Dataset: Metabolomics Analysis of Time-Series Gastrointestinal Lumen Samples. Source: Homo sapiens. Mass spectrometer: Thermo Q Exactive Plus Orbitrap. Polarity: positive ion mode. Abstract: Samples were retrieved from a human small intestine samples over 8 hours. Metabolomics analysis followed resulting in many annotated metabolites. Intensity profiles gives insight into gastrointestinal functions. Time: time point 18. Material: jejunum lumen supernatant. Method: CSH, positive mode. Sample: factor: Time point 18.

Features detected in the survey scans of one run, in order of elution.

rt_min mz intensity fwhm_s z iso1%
1.19 130.0829 1.2e5 3 - -
1.19 538.4599 1.2e5 4 1 20
1.19 214.1169 1.0e5 5 - -
1.20 196.1810 1.5e5 20 - -
1.21 282.9064 1.1e5 13 - -
1.21 214.1129 1.1e5 5 - -
1.22 159.0272 9.5e4 47 - -
1.23 279.1602 5.2e5 4 1 21
1.23 399.2520 1.4e5 2 - -
1.23 324.2182 5.4e5 4 1 24
1.23 301.1420 3.1e5 4 1 31
1.23 324.8945 9.5e4 13 - -
1.24 135.1020 5.0e5 3 - -
1.24 214.0303 3.7e5 2 - -
1.24 142.0043 2.6e5 23 - -
1.25 258.2802 4.3e5 4 - -
1.25 196.2196 9.6e4 9 - -
1.26 392.2894 1.4e5 45 - -
1.27 292.2858 6.4e5 3 1 18
1.27 264.2544 5.4e5 3 1 21
1.27 269.2100 2.7e5 3 - -
1.27 214.0679 1.3e5 5 - -
1.27 346.8822 1.2e5 18 - -
1.27 135.1020 5.3e5 4 - -
1.27 336.3120 3.4e5 3 1 18
1.27 356.2807 1.1e5 3 - -
1.27 532.3864 1.1e5 3 - -
1.28 568.3402 2.5e5 4 1 42
1.28 332.3323 1.8e5 4 1 17
1.28 444.3336 1.4e5 3 - -
1.28 488.3600 9.7e4 3 - -
1.28 196.1188 9.3e4 9 - -
1.31 510.2586 4.4e5 4 1 19
1.31 518.3235 2.8e5 3 1 31
1.31 572.2295 1.6e5 3 - -
1.31 578.2463 1.5e5 3 - -
1.31 640.2171 1.2e5 2 - -
1.31 140.0687 1.1e5 4 - -
1.31 239.1496 9.5e4 10 - -
1.31 246.2439 9.3e4 7 - -
1.31 300.2909 5.5e5 3 1 20
1.31 322.2729 2.6e5 3 - -
1.31 282.2803 2.4e5 4 1 21
1.31 351.2745 1.0e5 3 - -
1.32 197.1682 9.7e4 18 - -
1.33 570.3576 2.2e5 4 1 51
1.34 214.1484 4.6e5 12 - -
1.34 198.1785 1.7e5 3 - -
1.34 384.3121 1.8e5 3 1 31
1.34 200.1928 1.5e5 21 - -
1.34 343.3332 1.1e5 10 - -
1.35 135.1020 5.3e5 14 - -
1.35 356.2807 4.8e5 4 1 18
1.35 444.3336 1.8e5 3 1 30
1.35 131.1629 1.7e5 43 - -
1.35 214.1129 1.3e5 6 - -
1.36 400.3071 3.3e5 4 1 29
1.36 214.1510 2.9e5 4 - -
1.36 166.0981 1.0e5 46 - -
1.37 187.0624 2.9e5 50 - -
1.37 252.0466 1.1e5 4 - -
1.37 280.2646 1.2e5 18 - -
1.38 288.9232 5.1e5 39 - -
1.38 356.9107 2.2e5 20 - -
1.38 196.1619 1.2e5 11 - -
1.38 350.8940 1.1e5 20 - -
1.39 139.1235 5.7e5 21 - -
1.39 226.9521 2.9e5 19 - -
1.39 424.8982 1.1e5 5 - -
1.39 392.8824 9.1e4 4 - -
1.40 216.9235 1.2e5 17 - -
1.41 332.3323 4.2e5 3 1 29
1.41 178.1234 1.3e5 48 - -
1.41 648.2822 1.6e5 2 - -
1.43 493.3047 6.1e5 3 - -
1.43 499.4062 5.8e5 2 - -
1.43 799.9840 4.7e5 4 2 77
1.43 535.3002 2.9e5 5 - -
1.43 129.5784 2.6e5 5 - -
1.43 526.8065 2.2e5 5 - -
1.43 781.9590 2.0e5 3 2 149
1.43 129.5812 1.5e5 5 - -
1.44 762.9818 5.9e5 3 2 127
1.44 580.2941 5.6e5 5 1 23
1.44 1010.6496 5.5e5 3 - -
1.44 1081.6463 4.4e5 5 1 62
1.44 497.1369 4.2e5 4 - -
1.44 1044.6438 3.0e5 3 - -
1.44 1258.3142 2.8e5 2 - -
1.44 1295.8193 2.0e5 3 - -
1.44 124.5870 1.6e5 4 - -
1.44 1029.6304 1.5e5 4 - -
1.44 125.0002 1.4e5 4 - -
1.44 1261.3223 6.1e5 3 2 162
1.44 479.3330 5.7e5 1 - -
1.44 497.1473 4.5e5 3 - -
1.44 796.9759 4.2e5 3 2 76
1.44 1003.1665 3.6e5 3 - -
1.44 1019.1369 3.1e5 2 - -
1.44 124.5843 2.9e5 4 - -
1.44 794.9699 1.6e5 3 - -
1.44 831.4712 9.8e4 3 - -
1.45 1071.6182 2.3e5 3 - -
1.45 942.6833 9.3e4 4 - -
1.46 497.5414 4.1e5 4 - -
1.46 1016.6671 3.9e5 4 - -
1.46 1045.1464 3.1e5 3 - -
1.46 1258.8169 2.9e5 3 - -
1.46 518.8243 1.7e5 5 - -
1.46 130.5896 1.5e5 3 - -
1.46 599.4419 4.4e5 4 - -
1.46 130.5869 1.9e5 3 - -
1.46 1027.1682 1.2e5 3 - -
1.47 526.3067 3.8e5 5 - -
1.47 540.3797 3.6e5 5 - -
1.47 454.2945 3.3e5 3 - -
1.47 648.2818 1.5e5 3 - -
1.48 214.1060 3.9e5 21 - -
1.48 448.3285 1.6e5 3 - -
1.49 214.0339 5.4e5 7 - -
1.49 576.2827 2.1e5 3 - -
1.49 510.2770 1.6e5 2 - -
1.50 125.9867 2.0e5 46 - -
1.50 654.2991 1.8e5 3 - -
1.50 476.3601 1.7e5 3 - -
1.50 302.3066 1.5e5 5 - -
1.50 602.2762 1.2e5 2 - -
1.50 291.2328 1.1e5 3 - -
1.50 508.3418 1.0e5 2 - -
1.50 183.1945 9.9e4 3 - -
1.50 453.2837 1.4e5 2 - -
1.50 435.2731 1.3e5 3 - -
1.52 572.3733 1.0e5 3 - -
1.53 196.1620 1.1e5 6 - -
1.53 196.1198 1.0e5 20 - -
1.53 510.3576 9.9e4 3 1 22
1.54 198.1785 2.0e5 3 - -
1.55 346.8823 1.1e5 5 - -
1.57 172.1338 1.2e5 3 - -
1.57 122.0968 1.1e5 10 - -
1.57 352.2472 1.8e5 3 1 17
1.57 170.1181 1.6e5 3 - -
1.57 146.9809 1.2e5 5 - -
1.58 678.4814 9.3e4 3 - -
1.59 200.1927 1.5e5 9 - -
1.59 336.2909 1.0e5 4 - -
1.59 742.2850 9.5e4 2 - -
1.60 214.0374 1.4e5 5 - -
1.60 214.0677 1.4e5 5 - -
1.60 522.5710 1.1e5 2 - -
1.60 612.3271 4.5e5 4 1 29
1.60 130.5868 4.1e5 4 - -
1.60 130.5899 2.9e5 4 - -
1.60 560.3130 1.9e5 3 - -
1.60 602.2982 1.7e5 3 - -
1.60 680.3148 1.5e5 5 - -
1.60 291.2330 1.4e5 4 - -
1.60 634.4547 1.4e5 4 - -
1.60 130.8376 1.3e5 3 - -
1.60 130.8406 9.3e4 4 - -
1.61 142.0043 3.1e5 8 - -
1.61 590.4283 3.1e5 4 1 37
1.61 606.3109 2.0e5 4 - -
1.61 196.1800 1.6e5 26 - -
1.61 228.1057 1.4e5 30 - -
1.62 214.0326 5.4e5 31 1 15
1.62 304.1769 1.2e5 1 - -
1.63 396.3484 1.0e5 3 - -
1.63 480.3103 6.5e5 4 1 20
1.63 214.0747 3.8e5 37 - -
1.63 548.3730 3.5e5 3 1 32
1.63 183.1023 3.4e5 4 - -
1.63 530.4074 2.9e5 3 - -
1.63 463.3044 2.3e5 4 1 20
1.63 165.0916 2.0e5 4 - -
1.63 347.1997 1.8e5 3 - -
1.63 410.3644 1.2e5 2 - -
1.64 121.0652 4.6e5 3 - -
1.64 426.3593 4.2e5 4 1 27
1.64 454.3908 4.0e5 4 1 31
1.64 498.4173 3.9e5 4 1 37
1.64 441.3218 3.3e5 4 - -
1.64 271.1552 3.2e5 4 - -
1.64 384.3122 2.9e5 4 1 19
1.64 470.3855 2.7e5 4 1 18
1.64 214.0712 1.9e5 8 - -
1.64 428.3387 1.3e5 3 - -
1.64 528.4276 1.3e5 3 - -
1.64 424.3434 1.2e5 2 - -
1.64 283.2755 1.1e5 2 - -
1.64 411.3234 1.1e5 4 - -
1.64 391.2260 1.0e5 3 - -
1.65 526.3161 4.2e5 7 - -
1.65 365.2902 1.0e5 2 - -
1.65 282.9063 9.3e4 3 - -
1.66 299.2593 1.1e5 3 - -
1.66 373.3056 1.0e5 4 - -
1.66 480.3468 9.9e4 3 - -
1.66 594.3786 9.2e4 4 - -
1.67 135.1021 5.4e5 13 - -
1.67 214.1062 3.0e5 6 - -
1.67 527.3192 1.3e5 6 - -
1.67 214.1192 1.1e5 6 - -
1.67 158.0351 9.1e4 8 - -
1.68 139.1235 5.7e5 40 - -
1.69 352.2471 2.3e5 3 - -
1.69 387.2070 1.1e5 2 - -
1.70 172.1339 1.9e5 3 - -
1.70 142.1596 1.2e5 4 - -
1.70 430.3543 1.1e5 3 - -
1.70 196.1564 9.6e4 5 - -
1.70 515.3209 1.2e5 3 - -
1.72 214.0645 1.1e5 5 - -
1.73 284.3324 6.5e5 3 1 20
1.73 438.2994 1.3e5 4 - -
1.73 502.3408 1.2e5 2 1 47
1.73 491.2942 2.4e5 4 1 29
1.73 424.8984 9.9e4 7 - -
1.74 216.9236 1.4e5 9 - -
1.75 214.0714 2.1e5 3 - -
1.76 214.0356 4.2e5 3 - -
1.76 214.1164 1.0e5 2 - -
1.76 252.0468 9.6e4 2 - -
1.77 197.1682 9.8e4 52 - -
1.77 152.9477 9.7e4 11 - -
1.78 214.9577 1.1e5 7 - -
1.79 548.3734 3.9e5 4 1 29
1.79 270.3166 2.8e5 3 - -
1.80 616.2918 9.5e4 2 - -
1.81 127.5867 4.5e5 3 - -
1.81 600.3272 4.1e5 4 1 32
1.81 127.5898 3.1e5 3 - -
1.81 590.2979 2.1e5 3 - -
1.81 548.3142 1.9e5 2 - -
1.81 668.3148 1.5e5 4 - -
1.81 127.8376 1.3e5 3 - -
1.81 510.1500 1.3e5 3 - -
1.81 730.2858 1.2e5 3 - -
1.81 198.1958 1.1e5 21 - -
1.81 325.2364 9.7e4 4 - -
1.81 594.3101 1.6e5 4 1 39
1.82 135.1021 5.2e5 5 - -
1.82 324.2910 1.6e5 3 - -
1.82 196.1620 1.5e5 16 - -
1.82 510.5658 9.7e4 4 - -
1.82 122.0969 9.6e4 8 - -
1.84 468.3107 1.6e5 4 1 23
1.85 326.3432 1.7e5 3 - -
1.85 328.3223 1.1e5 3 - -
1.86 187.1270 9.9e4 5 - -
1.87 196.1806 1.6e5 21 - -
1.87 368.3173 9.8e4 4 - -
1.87 214.1163 9.5e4 2 - -
1.87 428.3388 5.3e5 6 1 27
1.87 135.1021 5.1e5 5 - -
1.87 472.3653 2.5e5 5 1 28
1.87 198.1781 1.6e5 3 - -
1.87 351.2521 1.1e5 3 - -
1.89 384.3123 6.2e5 6 1 23
1.89 326.3794 4.8e5 3 1 22
1.89 214.0713 2.3e5 18 - -
1.89 340.2860 1.2e5 5 - -
1.90 412.3437 2.4e5 6 1 32
1.90 456.3700 1.4e5 6 - -
1.90 644.4966 9.4e4 2 - -
1.90 600.4704 1.1e5 2 - -
1.90 135.0809 9.6e4 3 - -
1.91 556.4442 1.3e5 3 - -
1.91 466.8868 9.5e4 8 - -
1.92 360.3638 9.0e4 3 - -
1.93 286.3116 2.4e5 4 1 12
1.93 512.4174 1.9e5 3 1 25
1.93 413.2678 1.2e5 9 - -
1.94 468.3912 1.9e5 3 - -
1.94 214.1129 1.2e5 10 - -
1.94 220.9352 3.8e5 36 - -
1.94 434.0186 1.0e5 13 - -
1.95 380.3385 1.5e5 3 - -
1.95 336.3120 1.1e5 3 - -
1.96 214.0297 3.4e5 3 - -
1.96 275.2591 2.2e5 3 - -
1.96 424.3649 1.6e5 4 - -
1.96 214.0678 1.4e5 12 - -
1.96 320.3173 9.2e4 4 - -
1.96 214.1165 1.6e5 4 - -
1.96 164.1369 9.3e4 8 - -
1.97 214.1500 4.5e5 8 - -
1.98 135.1021 5.2e5 4 - -
1.98 346.8822 1.5e5 21 - -
1.98 198.1966 1.3e5 14 - -
1.98 414.8701 1.1e5 11 - -
1.98 158.0352 9.4e4 5 - -
1.99 283.2756 1.2e5 12 - -
2.00 196.1599 1.4e5 17 - -
2.00 462.3809 1.2e5 2 - -
2.02 425.2678 1.2e5 3 1 20
2.03 216.9237 1.7e5 23 - -
2.03 142.0043 2.7e5 23 - -
2.03 214.1096 2.4e5 40 - -
2.03 525.3763 1.1e5 3 - -
2.04 135.1021 5.7e5 4 - -
2.04 214.1462 4.9e5 7 - -
2.06 398.8991 9.5e4 17 - -
2.06 460.8699 9.5e4 13 - -
2.06 278.8943 2.5e5 24 - -
2.06 360.3639 1.7e5 3 - -
2.06 424.8983 1.3e5 22 - -
2.06 152.9477 1.0e5 22 - -
2.06 401.2680 9.4e4 3 - -
2.07 334.3328 9.9e4 5 - -
2.09 135.1020 5.5e5 2 - -
2.09 339.2518 1.4e5 3 - -
2.09 306.3015 9.2e4 5 - -
2.09 350.8940 9.1e4 16 - -
2.09 214.1130 1.6e5 19 - -
2.09 196.1620 1.2e5 17 - -
2.10 362.9277 1.2e5 20 - -
2.10 215.1057 9.5e4 20 - -
2.11 214.9575 1.2e5 9 - -
2.12 135.1021 4.7e5 2 - -
2.12 393.2419 2.1e5 3 - -
2.12 355.2854 1.1e5 2 - -
2.12 140.0687 9.7e4 6 - -
2.13 368.3539 2.0e5 3 1 27
2.13 164.9307 1.0e5 22 - -
2.13 142.0043 2.6e5 11 - -
2.13 214.1163 1.3e5 14 - -
2.14 214.0319 5.2e5 9 - -
2.14 158.0352 9.1e4 16 - -
2.15 401.2679 4.8e5 3 1 29
2.15 213.2285 1.3e5 9 - -
2.15 159.0272 1.0e5 10 - -
2.15 430.9153 9.1e4 12 - -
2.15 417.2419 9.0e4 2 - -
2.16 158.9647 1.2e5 19 - -
2.17 252.0468 1.7e5 20 - -
2.17 572.4545 1.1e5 2 - -
2.19 403.3546 2.9e5 2 - -
2.19 196.1800 1.8e5 39 - -
2.19 198.1959 1.3e5 40 - -
2.19 409.1676 1.1e5 2 - -
2.20 407.2710 1.5e5 3 1 21
2.20 464.3236 2.8e5 3 1 27
2.20 492.3547 2.5e5 4 1 16
2.20 469.2787 2.1e5 3 1 31
2.21 135.1021 5.5e5 5 - -
2.22 139.1235 5.4e5 10 - -
2.22 214.0679 1.3e5 5 - -
2.22 744.3008 1.2e5 3 - -
2.23 131.0938 4.1e5 4 - -
2.23 1069.7215 4.1e5 3 1 68
2.23 562.3296 3.2e5 3 1 36
2.23 608.3259 2.2e5 4 1 43
2.23 131.3415 1.9e5 3 - -
2.23 582.4266 1.8e5 2 - -
2.23 524.5917 1.7e5 4 - -
2.23 524.1452 1.5e5 4 - -
2.23 131.3446 1.4e5 4 - -
2.23 676.3132 1.1e5 5 1 29
2.23 750.3183 1.1e5 3 - -
2.23 672.3018 9.7e4 3 - -
2.24 377.2677 3.4e5 3 1 13
2.24 398.3279 9.2e4 6 - -
2.25 604.3139 2.3e5 5 - -
2.25 682.3311 2.1e5 4 - -
2.28 198.1945 9.9e4 7 - -
2.29 360.3639 4.1e5 3 1 26
2.29 504.3081 1.0e5 3 - -
2.31 198.1774 2.6e5 37 - -
2.32 398.8991 9.8e4 17 - -
2.35 403.3545 2.7e5 3 1 31
2.36 135.1021 5.1e5 7 - -
2.36 196.1196 9.5e4 7 - -
2.37 214.0348 4.8e5 5 - -
2.37 650.4419 2.9e5 5 1 34
2.37 464.3235 2.7e5 3 1 25
2.37 492.3549 2.3e5 3 1 28
2.37 469.2788 1.5e5 3 - -
2.37 215.1056 9.3e4 9 - -
2.37 214.0621 1.0e5 10 - -
2.37 159.0270 9.3e4 3 - -
2.38 183.1945 1.0e5 2 - -
2.39 550.3888 3.5e5 4 1 26
2.40 256.2643 1.4e5 2 - -
2.40 196.2197 9.5e4 4 - -
2.40 214.1485 5.1e5 22 1 12
2.40 135.1020 5.1e5 2 - -
2.40 152.9477 1.1e5 19 - -
2.41 428.3748 2.7e5 3 1 16
2.42 158.0351 1.0e5 9 - -
2.42 215.1057 9.5e4 2 - -
2.43 369.3853 2.3e5 4 1 15
2.43 414.8700 1.3e5 17 - -
2.43 460.8698 9.7e4 9 - -
2.44 135.1021 5.7e5 6 - -
2.45 626.4286 1.8e5 4 1 40
2.45 252.0467 1.5e5 7 - -
2.46 356.9107 2.8e5 20 - -
2.46 324.8943 9.0e4 6 - -
2.47 385.3804 2.1e5 4 - -
